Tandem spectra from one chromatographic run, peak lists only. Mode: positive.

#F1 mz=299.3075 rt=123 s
[91.053:34],
[93.075:19],
[95.085:42],
[96.046:15],
[97.066:14],
[97.104:30],
[99.044:14],
[101.059:24],
[103.076:100],
[105.070:37],
[107.086:20],
[109.102:39],
[111.078:18],
[117.089:18],
[121.100:42],
[125.096:15],
[135.121:35],
[137.131:23],
[140.114:14],
[146.905:15],
[149.132:15],
[151.148:16],
[158.926:16],
[159.892:19],
[161.093:18],
[163.145:16],
[199.938:17],
[251.131:15]

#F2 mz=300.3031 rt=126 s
[91.054:14],
[95.083:17],
[97.065:13],
[97.101:29],
[103.076:100],
[104.079:36],
[107.086:39],
[109.103:32],
[111.077:13],
[117.068:17],
[117.102:20],
[133.910:15],
[135.117:17],
[157.898:16],
[163.149:31],
[167.021:19],
[168.956:15],
[175.863:15],
[185.927:12],
[187.025:13],
[194.899:18],
[199.856:19],
[208.882:15],
[213.904:13],
[234.110:12],
[243.012:13],
[267.271:22],
[273.803:14]

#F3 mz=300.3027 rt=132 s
[95.085:53],
[97.102:23],
[103.075:100],
[105.081:23],
[107.083:23],
[109.102:25],
[110.105:20],
[111.113:23],
[117.091:86],
[121.103:26],
[122.020:21],
[133.102:28],
[136.931:24],
[137.131:23],
[139.112:37],
[140.031:27],
[143.082:22],
[152.876:29],
[176.003:20],
[183.908:30],
[186.047:27],
[215.202:23],
[215.899:20],
[225.078:25],
[226.892:20],
[246.914:21],
[247.267:32],
[249.872:27]

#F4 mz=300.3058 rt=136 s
[95.085:81],
[97.063:51],
[97.101:51],
[98.104:24],
[103.075:36],
[107.084:31],
[109.103:34],
[117.091:59],
[121.101:100],
[125.095:40],
[125.868:30],
[128.041:27],
[129.090:27],
[130.886:33],
[132.985:35],
[136.126:40],
[144.889:25],
[147.112:32],
[153.030:47],
[159.136:31],
[163.152:25],
[165.972:32],
[176.016:25],
[208.946:39],
[243.027:36],
[252.113:27],
[257.872:30],
[276.909:26]

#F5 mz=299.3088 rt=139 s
[93.071:9],
[95.084:25],
[96.089:16],
[97.061:10],
[97.102:10],
[103.075:100],
[105.044:9],
[107.085:20],
[111.079:7],
[112.959:9],
[117.092:31],
[121.101:20],
[129.900:11],
[133.103:8],
[136.933:7],
[136.969:7],
[139.005:9],
[149.139:16],
[153.128:11],
[154.964:8],
[166.986:8],
[196.889:11],
[199.147:7],
[202.870:10],
[218.937:13],
[229.214:8],
[229.914:8],
[285.856:8]

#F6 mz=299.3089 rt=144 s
[91.054:21],
[93.067:18],
[95.086:52],
[97.100:16],
[101.096:16],
[103.076:46],
[107.085:48],
[109.100:39],
[111.114:41],
[117.090:100],
[121.100:35],
[125.094:16],
[130.983:21],
[135.118:62],
[136.119:30],
[136.898:19],
[139.113:15],
[141.125:14],
[149.134:23],
[177.161:17],
[193.088:17],
[200.993:14],
[206.203:22],
[232.929:15],
[244.921:22],
[252.944:22],
[265.146:21],
[281.174:23]

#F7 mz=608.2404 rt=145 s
[138.054:100],
[139.055:14],
[144.065:17],
[168.065:70],
[182.046:40],
[186.072:12],
[201.070:14],
[204.092:24],
[207.104:12],
[253.082:12],
[255.110:15],
[261.148:11],
[268.985:12],
[272.858:13],
[282.093:15],
[334.139:21],
[340.095:12],
[367.105:12],
[385.134:17],
[391.024:14],
[403.140:22],
[431.676:12],
[473.936:21],
[475.798:19],
[510.849:12],
[522.942:12],
[528.067:23],
[559.963:12]

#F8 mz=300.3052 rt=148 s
[93.070:28],
[95.088:52],
[95.119:22],
[97.066:41],
[98.986:26],
[103.073:40],
[107.089:37],
[111.119:18],
[117.091:100],
[118.094:23],
[120.909:20],
[131.002:15],
[135.118:42],
[139.111:26],
[143.858:27],
[143.933:20],
[145.122:23],
[149.132:24],
[150.140:23],
[150.981:20],
[180.889:16],
[183.830:18],
[190.960:22],
[198.891:21],
[202.869:40],
[208.878:21],
[239.081:20],
[244.924:15]

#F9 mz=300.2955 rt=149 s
[83.085:21],
[93.068:37],
[95.083:58],
[103.074:92],
[107.085:52],
[109.100:60],
[117.089:100],
[121.102:27],
[124.120:22],
[131.106:47],
[135.118:21],
[139.115:31],
[139.149:34],
[146.140:23],
[147.029:23],
[149.132:26],
[176.003:31],
[195.034:27],
[196.874:22],
[200.883:23],
[203.894:28],
[208.975:21],
[228.851:30],
[229.203:24],
[233.919:31],
[243.873:23],
[268.989:21],
[284.117:23]

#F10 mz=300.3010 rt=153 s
[92.058:12],
[95.085:17],
[97.065:32],
[97.103:17],
[98.103:12],
[103.074:46],
[107.087:31],
[109.099:32],
[111.892:11],
[117.090:100],
[121.102:40],
[122.105:25],
[125.097:31],
[126.097:19],
[128.875:13],
[128.985:14],
[135.116:26],
[153.128:25],
[160.882:10],
[160.924:10],
[167.929:19],
[170.911:24],
[180.869:15],
[185.928:15],
[202.875:21],
[225.001:12],
[228.891:11],
[261.914:13]

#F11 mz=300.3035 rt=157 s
[91.051:28],
[93.070:47],
[95.084:44],
[97.063:29],
[97.104:18],
[98.102:19],
[103.075:55],
[107.083:42],
[117.090:35],
[121.101:100],
[129.052:22],
[131.112:20],
[135.116:23],
[140.924:22],
[159.007:18],
[159.138:22],
[160.917:20],
[160.937:22],
[163.146:35],
[170.903:27],
[180.865:22],
[183.915:21],
[185.013:24],
[202.915:21],
[203.026:25],
[226.915:35],
[230.926:24],
[236.882:24]

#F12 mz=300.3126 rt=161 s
[89.062:17],
[95.085:32],
[97.065:32],
[97.102:79],
[98.105:22],
[103.075:100],
[109.099:25],
[112.084:18],
[117.091:43],
[121.064:21],
[121.105:71],
[122.106:22],
[130.124:19],
[135.120:17],
[167.917:28],
[168.871:16],
[186.895:21],
[198.124:17],
[202.871:33],
[208.846:20],
[226.906:26],
[244.922:23],
[245.923:35],
[249.918:19],
[262.929:19],
[265.222:26],
[267.162:17],
[278.820:19]

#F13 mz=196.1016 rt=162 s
[103.053:17],
[105.069:19],
[106.991:16],
[107.051:46],
[108.043:100],
[108.958:18],
[111.011:22],
[115.053:14],
[116.048:16],
[117.055:55],
[118.059:46],
[124.972:15],
[125.002:14],
[126.969:19],
[130.067:21],
[130.982:19],
[131.071:15],
[135.001:20],
[135.044:32],
[135.065:23],
[138.963:23],
[139.041:27],
[154.064:16],
[158.054:15],
[158.905:17],
[158.997:20],
[160.077:18],
[168.100:51]

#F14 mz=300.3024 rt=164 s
[91.053:12],
[95.085:13],
[97.992:13],
[103.074:100],
[107.087:25],
[109.102:13],
[111.080:14],
[111.114:13],
[117.088:18],
[121.100:22],
[132.108:15],
[135.114:15],
[136.061:15],
[140.114:14],
[143.880:13],
[153.127:29],
[155.973:11],
[159.137:11],
[173.074:13],
[173.151:26],
[180.887:12],
[186.923:14],
[208.878:11],
[220.956:12],
[226.913:17],
[246.904:12],
[262.931:11],
[300.300:14]

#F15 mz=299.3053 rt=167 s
[93.069:25],
[97.065:24],
[97.101:45],
[101.064:31],
[103.076:68],
[104.083:31],
[107.086:26],
[109.100:29],
[117.093:100],
[118.096:31],
[121.101:97],
[122.103:25],
[131.087:21],
[135.115:63],
[136.119:23],
[139.116:39],
[151.892:26],
[159.139:27],
[164.894:23],
[176.937:26],
[190.073:31],
[199.868:24],
[200.920:27],
[202.169:25],
[219.897:27],
[243.071:31],
[260.161:30],
[265.256:23]

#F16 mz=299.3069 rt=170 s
[84.959:21],
[93.070:42],
[95.085:76],
[97.066:24],
[103.074:36],
[103.118:28],
[107.085:100],
[109.102:21],
[111.084:27],
[111.117:21],
[117.091:18],
[119.034:18],
[121.104:56],
[123.046:19],
[125.094:21],
[131.107:18],
[131.934:20],
[135.118:49],
[140.919:21],
[141.014:18],
[154.910:36],
[164.973:18],
[167.912:21],
[176.941:22],
[185.125:19],
[191.174:22],
[210.907:28],
[284.810:18]

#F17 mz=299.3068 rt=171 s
[91.052:10],
[97.064:29],
[99.084:15],
[103.075:100],
[107.086:14],
[109.101:21],
[117.091:42],
[117.935:9],
[119.085:11],
[121.101:30],
[122.059:14],
[125.097:18],
[127.886:10],
[135.116:11],
[136.931:11],
[139.109:9],
[145.121:12],
[149.131:19],
[149.943:9],
[150.065:11],
[163.144:12],
[169.872:14],
[191.016:14],
[197.084:11],
[208.965:10],
[224.879:15],
[226.912:11],
[227.071:12]

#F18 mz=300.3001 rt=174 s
[93.069:48],
[95.084:36],
[97.967:21],
[101.059:60],
[103.075:66],
[107.085:100],
[111.079:49],
[111.115:24],
[112.022:24],
[113.059:24],
[117.090:20],
[120.907:21],
[123.113:22],
[131.104:22],
[135.118:36],
[137.119:21],
[145.123:41],
[159.136:26],
[161.009:24],
[163.145:21],
[167.954:25],
[208.974:29],
[214.833:22],
[247.838:32],
[248.945:35],
[255.919:20],
[262.934:24],
[263.925:26]

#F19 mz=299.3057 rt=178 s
[91.055:15],
[93.069:15],
[95.085:15],
[97.066:18],
[97.102:19],
[98.067:24],
[103.074:66],
[104.078:21],
[107.084:26],
[108.086:20],
[109.102:19],
[111.084:15],
[111.115:18],
[117.091:100],
[121.101:23],
[122.102:12],
[135.121:16],
[136.120:17],
[140.115:14],
[145.121:15],
[149.138:15],
[155.000:18],
[161.899:20],
[190.898:13],
[210.870:16],
[224.836:15],
[229.215:15],
[244.928:14]

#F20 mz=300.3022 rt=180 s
[95.083:24],
[97.067:35],
[103.076:100],
[107.087:17],
[109.101:26],
[109.967:17],
[111.116:12],
[117.094:28],
[121.102:56],
[129.093:12],
[131.107:22],
[135.116:17],
[139.112:13],
[141.959:15],
[147.966:17],
[149.132:30],
[154.952:23],
[156.892:13],
[159.056:19],
[192.098:12],
[204.930:16],
[222.966:20],
[223.895:22],
[226.868:13],
[242.924:17],
[245.051:16],
[248.991:14],
[264.863:16]

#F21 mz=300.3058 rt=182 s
[91.056:30],
[93.073:59],
[97.066:62],
[97.102:79],
[103.075:100],
[105.032:20],
[107.084:22],
[108.917:20],
[109.105:32],
[113.058:20],
[117.090:21],
[121.100:45],
[128.870:23],
[134.097:23],
[135.125:27],
[149.136:27],
[149.907:23],
[156.980:19],
[157.156:21],
[170.945:23],
[171.011:24],
[197.064:32],
[205.920:23],
[208.886:37],
[246.917:35],
[258.851:36],
[265.250:21],
[295.861:26]

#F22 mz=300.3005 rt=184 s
[93.071:43],
[95.086:55],
[96.089:25],
[103.075:100],
[104.076:21],
[107.085:77],
[109.101:51],
[113.059:20],
[117.092:80],
[123.115:20],
[131.106:35],
[135.114:63],
[143.004:21],
[144.867:22],
[149.133:28],
[154.930:22],
[169.978:21],
[180.867:33],
[191.984:22],
[194.925:20],
[198.930:23],
[204.934:27],
[220.952:21],
[236.907:20],
[247.247:20],
[258.906:21],
[262.934:23],
[283.942:31]

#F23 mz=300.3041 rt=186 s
[93.067:48],
[97.101:43],
[103.075:100],
[107.087:48],
[109.100:80],
[110.108:24],
[111.115:23],
[112.118:26],
[113.060:26],
[117.093:61],
[123.117:37],
[130.892:21],
[131.106:61],
[135.117:46],
[136.902:30],
[139.110:22],
[142.003:26],
[145.120:26],
[147.129:31],
[149.132:35],
[158.930:21],
[193.099:24],
[201.877:23],
[225.916:35],
[229.213:30],
[230.813:24],
[232.918:21],
[234.935:26]

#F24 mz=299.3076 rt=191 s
[97.065:17],
[103.076:100],
[104.080:30],
[106.078:18],
[107.085:50],
[111.080:20],
[117.092:84],
[118.094:20],
[121.100:18],
[122.102:18],
[123.119:16],
[125.099:24],
[128.985:16],
[129.051:16],
[135.117:41],
[140.917:14],
[145.102:20],
[145.120:22],
[155.973:25],
[158.938:18],
[160.968:19],
[163.147:29],
[176.933:17],
[186.901:16],
[202.191:14],
[212.875:14],
[247.857:16],
[250.082:19]

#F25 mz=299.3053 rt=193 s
[90.949:23],
[91.055:22],
[93.069:71],
[94.074:19],
[95.086:68],
[97.068:32],
[97.100:20],
[99.082:21],
[101.061:21],
[103.075:100],
[104.080:34],
[107.085:25],
[110.106:20],
[116.135:27],
[117.091:75],
[118.092:24],
[119.086:18],
[121.099:36],
[131.107:20],
[135.119:17],
[140.118:22],
[145.121:34],
[153.128:18],
[167.142:24],
[170.949:17],
[195.167:25],
[206.911:20],
[210.936:23]

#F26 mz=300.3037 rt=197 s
[93.064:15],
[97.074:19],
[103.075:100],
[107.086:20],
[109.103:14],
[117.090:57],
[118.095:12],
[121.102:31],
[123.117:17],
[125.100:29],
[130.886:13],
[131.106:15],
[135.117:15],
[137.063:14],
[142.899:22],
[144.911:15],
[145.122:12],
[149.135:12],
[161.048:15],
[163.144:15],
[172.864:30],
[174.870:13],
[183.914:18],
[187.028:13],
[215.895:12],
[228.860:17],
[232.931:16],
[250.930:12]

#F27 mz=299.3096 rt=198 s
[91.053:21],
[94.074:32],
[97.063:66],
[97.102:29],
[103.074:100],
[107.084:24],
[108.088:23],
[110.104:31],
[117.086:21],
[121.108:27],
[125.098:26],
[130.896:26],
[131.105:42],
[135.114:24],
[136.965:29],
[137.133:28],
[153.129:23],
[155.975:23],
[176.941:22],
[178.879:21],
[185.908:25],
[193.881:22],
[196.905:26],
[212.866:21],
[218.945:27],
[232.909:34],
[248.884:34],
[275.019:22]

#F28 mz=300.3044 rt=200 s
[89.061:21],
[91.055:15],
[97.064:21],
[97.101:29],
[100.988:18],
[103.075:100],
[106.921:16],
[107.087:19],
[109.102:20],
[113.968:17],
[117.092:16],
[118.091:17],
[121.105:33],
[122.101:17],
[125.097:36],
[125.131:17],
[131.107:19],
[144.040:19],
[145.123:15],
[153.009:15],
[163.108:18],
[164.899:16],
[194.878:15],
[216.911:15],
[235.022:16],
[239.133:19],
[247.838:16],
[249.799:15]

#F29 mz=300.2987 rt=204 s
[91.054:49],
[93.072:28],
[95.084:46],
[97.101:77],
[103.076:66],
[107.086:76],
[109.099:30],
[117.092:100],
[121.102:51],
[129.900:27],
[131.107:46],
[139.109:22],
[140.916:21],
[145.120:20],
[147.082:21],
[152.952:32],
[161.029:22],
[173.154:47],
[179.926:22],
[186.884:30],
[187.168:25],
[188.025:27],
[208.914:26],
[209.066:35],
[224.990:29],
[255.270:26],
[262.937:24],
[283.160:21]

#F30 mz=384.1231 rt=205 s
[109.050:15],
[136.062:28],
[137.062:11],
[148.059:12],
[162.078:20],
[163.076:13],
[188.057:17],
[188.129:9],
[190.908:11],
[206.072:10],
[207.834:9],
[215.925:13],
[216.052:10],
[231.833:13],
[233.834:15],
[234.061:38],
[241.057:11],
[252.073:100],
[253.076:22],
[260.888:9],
[262.843:15],
[279.908:9],
[285.059:14],
[296.197:15],
[317.200:11],
[331.213:14],
[341.247:17],
[373.849:12]

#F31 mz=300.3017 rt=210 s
[93.069:16],
[98.975:19],
[103.076:100],
[104.076:42],
[107.086:18],
[109.101:21],
[111.079:29],
[121.102:56],
[125.097:48],
[131.022:19],
[135.116:22],
[137.095:21],
[140.067:34],
[143.860:20],
[145.119:25],
[149.132:31],
[167.923:20],
[173.132:16],
[174.968:19],
[175.144:16],
[182.864:19],
[192.911:15],
[199.062:16],
[202.876:20],
[212.920:14],
[214.894:15],
[220.885:15],
[280.828:19]

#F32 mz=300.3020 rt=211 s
[93.070:26],
[95.087:100],
[103.076:90],
[105.069:23],
[109.100:56],
[112.120:30],
[113.059:28],
[117.091:96],
[121.101:60],
[125.095:27],
[131.106:77],
[137.003:27],
[140.907:27],
[148.897:21],
[151.922:28],
[159.159:24],
[161.011:29],
[163.150:42],
[164.948:21],
[196.855:27],
[200.886:27],
[208.870:43],
[210.956:26],
[226.911:21],
[229.047:36],
[234.956:21],
[243.892:28],
[248.913:26]

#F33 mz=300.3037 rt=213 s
[91.053:21],
[93.071:45],
[97.065:20],
[97.103:57],
[103.075:76],
[109.107:22],
[111.117:43],
[113.060:17],
[117.093:100],
[118.040:21],
[121.100:42],
[125.132:20],
[131.106:55],
[135.112:23],
[144.867:18],
[146.886:26],
[156.890:22],
[166.868:26],
[169.038:23],
[171.875:19],
[173.023:23],
[190.895:22],
[195.862:23],
[197.894:28],
[218.890:17],
[236.033:21],
[241.061:18],
[244.925:42]

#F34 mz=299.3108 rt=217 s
[91.054:53],
[93.071:34],
[95.084:65],
[97.066:59],
[103.077:80],
[104.078:51],
[107.086:24],
[109.050:35],
[109.100:96],
[111.081:40],
[117.092:100],
[121.103:42],
[123.078:33],
[126.100:31],
[131.105:30],
[135.010:29],
[135.117:60],
[143.988:33],
[149.131:30],
[159.926:27],
[168.997:23],
[170.985:34],
[173.151:22],
[184.942:30],
[188.172:22],
[214.921:22],
[238.960:22],
[256.267:27]

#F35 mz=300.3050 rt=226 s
[95.082:10],
[97.064:24],
[97.101:22],
[99.083:11],
[103.075:100],
[109.100:12],
[117.091:47],
[121.098:14],
[125.096:13],
[125.975:16],
[126.133:10],
[131.106:26],
[135.116:43],
[136.120:17],
[149.133:16],
[153.133:20],
[163.147:15],
[185.895:11],
[185.927:10],
[201.991:14],
[203.874:17],
[206.888:12],
[208.919:17],
[219.895:12],
[230.072:15],
[236.911:13],
[262.932:12],
[263.930:13]

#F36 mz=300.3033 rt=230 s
[95.083:28],
[97.064:54],
[97.102:60],
[103.077:87],
[107.086:45],
[109.100:17],
[111.080:37],
[111.123:23],
[117.090:100],
[118.041:20],
[121.100:21],
[122.063:28],
[125.097:47],
[131.107:19],
[135.115:17],
[136.120:18],
[137.133:20],
[140.891:17],
[141.024:21],
[149.133:18],
[159.138:35],
[185.887:22],
[190.921:18],
[220.214:22],
[221.058:24],
[227.911:18],
[244.924:18],
[300.299:21]

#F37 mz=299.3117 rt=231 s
[97.065:41],
[97.098:16],
[102.089:14],
[103.075:100],
[107.085:26],
[109.102:19],
[111.054:15],
[111.081:28],
[115.074:13],
[115.112:15],
[117.090:36],
[118.096:18],
[121.102:28],
[125.096:21],
[127.002:13],
[131.106:14],
[135.117:20],
[139.110:14],
[149.133:13],
[149.910:13],
[156.973:16],
[172.040:11],
[173.156:15],
[187.174:15],
[197.945:19],
[201.074:13],
[212.983:14],
[286.860:11]

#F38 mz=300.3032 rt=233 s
[89.060:14],
[91.054:18],
[95.088:16],
[96.088:14],
[97.063:49],
[97.101:20],
[103.075:87],
[104.076:14],
[105.032:13],
[107.087:17],
[108.090:12],
[109.099:16],
[111.113:16],
[117.090:100],
[121.100:22],
[131.105:43],
[136.122:15],
[136.930:13],
[150.137:13],
[153.127:21],
[157.899:15],
[163.989:13],
[191.185:14],
[220.883:14],
[224.916:20],
[225.162:15],
[226.956:16],
[228.906:17]

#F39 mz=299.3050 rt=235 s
[93.070:13],
[95.086:33],
[97.064:12],
[97.101:25],
[98.976:15],
[103.075:100],
[107.085:10],
[111.087:22],
[117.092:51],
[118.092:13],
[121.100:23],
[131.106:13],
[132.109:25],
[135.114:12],
[137.132:10],
[140.073:14],
[141.005:11],
[153.963:22],
[154.909:10],
[167.125:16],
[167.963:12],
[192.019:11],
[196.904:13],
[200.945:10],
[216.206:10],
[264.909:11],
[283.152:10],
[296.872:16]

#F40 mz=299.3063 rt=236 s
[90.066:23],
[95.086:19],
[97.066:45],
[103.075:100],
[107.085:40],
[111.045:15],
[111.081:23],
[111.116:17],
[117.091:61],
[122.105:20],
[125.094:16],
[131.106:16],
[135.093:24],
[138.136:19],
[140.115:19],
[147.043:21],
[149.134:17],
[157.020:16],
[159.031:19],
[164.899:20],
[183.045:17],
[187.180:24],
[194.904:18],
[199.062:23],
[216.857:27],
[247.240:17],
[267.035:21],
[278.909:17]

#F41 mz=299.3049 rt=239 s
[93.071:31],
[95.087:38],
[97.103:43],
[101.060:51],
[103.076:100],
[104.077:19],
[107.083:54],
[109.062:19],
[109.102:18],
[111.118:42],
[117.091:94],
[118.094:19],
[121.099:68],
[123.118:25],
[131.106:23],
[135.114:20],
[149.155:25],
[151.867:39],
[154.907:21],
[159.878:25],
[162.005:23],
[169.930:17],
[181.088:29],
[183.924:29],
[198.878:27],
[219.874:15],
[239.009:18],
[299.302:28]

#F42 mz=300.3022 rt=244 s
[95.085:35],
[96.089:15],
[97.064:30],
[97.104:18],
[98.103:14],
[99.079:17],
[103.075:100],
[105.068:15],
[107.086:31],
[111.082:27],
[111.116:25],
[117.091:41],
[121.101:18],
[130.930:15],
[135.119:15],
[136.077:22],
[136.121:12],
[137.014:22],
[139.114:13],
[149.132:20],
[167.922:12],
[174.903:13],
[180.868:15],
[182.990:20],
[199.113:12],
[202.091:12],
[226.974:12],
[229.889:13]

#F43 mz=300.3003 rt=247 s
[91.052:15],
[92.059:19],
[93.071:19],
[95.086:26],
[96.092:21],
[103.074:88],
[104.080:50],
[107.086:16],
[109.078:21],
[109.100:28],
[113.961:17],
[117.090:100],
[131.107:62],
[136.122:40],
[136.930:17],
[146.908:16],
[153.907:19],
[174.947:15],
[176.843:13],
[178.928:16],
[181.867:14],
[190.914:17],
[203.016:17],
[205.959:15],
[226.915:17],
[243.121:12],
[272.896:13],
[298.090:14]

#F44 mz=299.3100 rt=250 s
[93.072:17],
[95.084:33],
[97.064:17],
[97.100:19],
[100.077:22],
[103.075:100],
[107.086:15],
[108.091:23],
[109.102:60],
[111.080:51],
[117.090:73],
[121.101:15],
[124.897:18],
[125.092:22],
[132.109:19],
[136.121:18],
[139.003:16],
[139.113:16],
[145.121:19],
[149.138:22],
[174.895:15],
[186.926:19],
[187.167:20],
[200.878:19],
[205.880:16],
[208.897:15],
[265.015:16],
[281.831:20]

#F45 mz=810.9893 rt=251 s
[126.053:14],
[138.054:19],
[168.066:10],
[170.081:32],
[171.088:9],
[186.080:10],
[188.091:90],
[189.098:18],
[200.054:10],
[204.086:24],
[218.065:24],
[248.907:9],
[387.138:16],
[391.166:16],
[405.153:36],
[421.147:88],
[422.143:11],
[423.171:12],
[465.045:9],
[470.704:9],
[498.945:10],
[523.696:12],
[549.048:10],
[608.230:100],
[609.233:31],
[610.238:11],
[626.241:8],
[675.191:9]

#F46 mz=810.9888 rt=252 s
[110.053:7],
[126.052:7],
[128.070:18],
[129.078:5],
[138.055:40],
[139.058:5],
[146.081:8],
[163.065:5],
[168.068:6],
[170.080:45],
[171.089:7],
[186.076:8],
[188.092:100],
[189.094:13],
[206.106:8],
[236.075:14],
[318.055:6],
[405.148:33],
[406.154:15],
[421.146:74],
[422.151:7],
[423.160:34],
[424.172:5],
[475.246:5],
[567.849:5],
[608.231:91],
[609.227:29],
[669.765:5]

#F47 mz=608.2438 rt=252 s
[110.065:13],
[126.055:26],
[128.070:50],
[134.980:13],
[138.055:69],
[170.080:100],
[186.077:15],
[188.092:69],
[268.947:14],
[289.860:16],
[300.869:14],
[315.185:13],
[315.843:15],
[328.101:13],
[346.925:17],
[352.811:17],
[370.794:13],
[379.839:13],
[380.830:13],
[387.785:14],
[389.750:16],
[408.850:13],
[421.177:16],
[433.729:13],
[476.815:13],
[513.615:13],
[513.766:14],
[546.098:15]

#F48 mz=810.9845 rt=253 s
[126.056:14],
[128.072:16],
[138.054:13],
[168.064:24],
[170.080:27],
[171.081:10],
[188.091:100],
[189.093:6],
[200.061:8],
[204.086:10],
[218.066:11],
[236.075:18],
[387.134:6],
[405.148:17],
[420.874:6],
[421.146:23],
[423.160:24],
[478.816:5],
[516.204:6],
[558.720:5],
[608.233:55],
[609.237:8],
[610.223:12],
[621.760:5],
[628.254:6],
[649.542:6],
[747.785:6],
[750.676:5]

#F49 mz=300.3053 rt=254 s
[93.070:29],
[95.082:54],
[97.100:100],
[101.059:36],
[103.075:73],
[107.085:43],
[109.102:73],
[111.079:29],
[111.117:31],
[117.090:92],
[121.100:48],
[125.094:33],
[129.088:28],
[135.117:27],
[141.122:26],
[153.128:26],
[159.140:33],
[163.160:36],
[174.901:33],
[176.098:34],
[179.880:30],
[184.016:31],
[187.064:32],
[189.049:34],
[197.891:31],
[203.101:28],
[217.074:27],
[234.923:37]

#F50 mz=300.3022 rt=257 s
[91.053:15],
[93.070:22],
[95.084:11],
[97.066:16],
[97.101:33],
[101.060:19],
[103.076:100],
[107.083:12],
[111.121:9],
[112.117:10],
[117.091:54],
[121.101:26],
[125.094:12],
[125.131:12],
[127.050:10],
[131.106:9],
[149.132:10],
[160.977:10],
[167.144:10],
[167.917:11],
[172.861:9],
[184.954:12],
[200.919:10],
[203.936:9],
[208.902:12],
[228.890:12],
[262.931:10],
[272.920:10]

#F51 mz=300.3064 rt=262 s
[93.069:14],
[95.085:30],
[97.100:43],
[101.948:18],
[103.076:56],
[104.081:28],
[107.081:29],
[111.081:26],
[111.119:16],
[117.092:100],
[121.103:16],
[130.944:22],
[131.112:21],
[133.102:23],
[135.113:24],
[139.112:21],
[149.132:17],
[151.017:15],
[153.125:17],
[163.911:17],
[164.984:17],
[190.882:24],
[209.906:22],
[226.956:16],
[227.882:20],
[229.215:23],
[247.245:16],
[256.885:16]

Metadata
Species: Tinospora crispa
Mass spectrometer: maXis
Sample: method: maXis QTOF, LC-MS/MS; material: stem extract
Dataset: Tinospora crispa stem
